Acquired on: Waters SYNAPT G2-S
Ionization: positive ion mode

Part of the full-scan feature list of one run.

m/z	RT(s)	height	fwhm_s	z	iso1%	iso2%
313.165	480	3.8e2	4	-	-	-
318.241	481	4.0e3	10	1	16	-
413.270	481	1.0e3	5	-	-	-
397.162	481	9.7e2	26	1	30	-
334.214	481	7.8e2	9	-	-	-
357.171	482	8.8e2	27	-	-	-
388.343	483	6.6e2	6	-	-	-
537.280	483	5.4e2	7	-	-	-
555.292	484	2.4e3	5	-	-	-
314.283	484	1.9e3	5	-	-	-
313.273	484	1.8e3	5	-	-	-
468.346	484	7.0e2	7	-	-	-
595.284	484	6.1e2	9	-	-	-
462.290	484	5.1e2	15	-	-	-
358.173	484	4.2e2	14	-	-	-
296.295	486	3.2e3	4	-	-	-
374.339	486	8.9e2	7	-	-	-
325.213	486	6.9e2	8	-	-	-
413.137	486	6.8e2	12	1	23	-
317.209	486	6.0e2	12	-	-	-
479.268	486	5.8e2	9	-	-	-
239.091	486	5.4e2	12	-	-	-
381.110	487	2.9e3	5	-	-	-
163.076	487	2.0e3	6	-	-	-
349.162	487	1.4e3	5	-	-	-
105.034	487	1.2e3	7	-	-	-
351.192	487	4.3e2	7	-	-	-
561.230	488	2.9e3	3	-	-	-
608.403	488	2.9e3	4	-	-	-
335.219	488	2.1e3	7	1	25	-
577.203	488	1.7e3	3	-	-	-
631.392	488	9.5e2	3	-	-	-
660.489	488	6.4e2	5	-	-	-
565.352	489	1.4e3	3	-	-	-
212.237	489	1.4e3	3	-	-	-
616.462	489	1.4e3	3	-	-	-
587.365	489	1.2e3	4	2	54	-
119.086	489	7.7e2	5	-	-	-
672.416	489	6.9e2	4	-	-	-
282.279	489	6.6e2	16	-	-	-
118.065	489	4.2e2	7	-	-	-
299.162	490	4.7e3	3	-	-	-
484.384	490	3.8e3	3	1	31	-
528.410	490	2.8e3	3	-	-	-
440.358	490	2.6e3	4	-	-	-
379.305	490	2.0e3	3	-	-	-
313.235	490	1.8e3	3	-	-	-
521.329	490	1.3e3	4	-	-	-
543.340	490	8.0e2	4	-	-	-
133.086	490	7.6e2	4	-	-	-
269.209	490	7.0e2	7	-	-	-
864.586	490	6.4e2	5	1	42	-
468.358	490	6.1e2	6	-	-	-
473.267	490	4.1e2	10	-	-	-
385.258	490	4.0e2	3	-	-	-
732.511	491	5.2e3	7	1	45	11
429.282	491	3.3e3	5	1	32	-
776.536	491	3.1e3	6	1	38	11
820.562	491	1.6e3	5	1	22	-
777.538	491	1.3e3	7	1	26	-
737.471	491	4.4e2	6	-	-	-
666.383	491	4.1e2	8	1	60	-
177.113	491	4.1e2	7	-	-	-
401.240	491	3.8e2	9	-	-	-
395.206	492	7.7e3	4	-	-	-
505.183	492	7.3e3	4	-	-	-
534.296	492	5.0e3	7	-	-	-
489.282	492	3.8e3	4	1	24	-
484.254	492	3.6e3	5	-	-	-
451.327	492	3.4e3	4	1	23	-
184.073	492	2.5e3	5	-	-	-
319.152	492	1.6e3	3	-	-	-
467.228	492	1.4e3	5	-	-	-
225.112	492	1.1e3	7	-	-	-
709.412	492	1.0e3	7	1	39	-
671.457	492	7.1e2	9	1	63	-
753.440	492	6.7e2	7	1	41	-
821.565	492	5.1e2	5	-	-	-
533.308	493	6.7e3	4	1	41	-
227.201	493	6.5e3	7	1	14	-
522.355	493	5.4e3	4	-	-	-
512.379	493	4.3e3	8	1	28	7
621.360	493	3.4e3	6	1	29	13
665.388	493	1.7e3	7	1	42	15
649.414	493	1.7e3	7	1	50	-
627.430	493	1.3e3	7	1	40	-
277.216	493	1.3e3	4	-	-	-
962.410	493	1.2e3	5	1	31	-
693.438	493	6.9e2	9	1	38	-
978.389	493	6.2e2	6	1	61	-
345.263	493	5.8e2	4	-	-	-
940.429	493	4.1e2	5	-	-	-
539.379	494	7.8e3	6	1	29	7
577.335	494	4.8e3	6	1	30	13
583.405	494	3.2e3	6	1	35	12
605.387	494	2.8e3	7	1	42	10
314.342	494	2.4e3	3	1	18	-
344.317	494	4.6e2	4	-	-	-
285.167	496	8.9e2	4	-	-	-
317.115	496	7.5e2	4	-	-	-
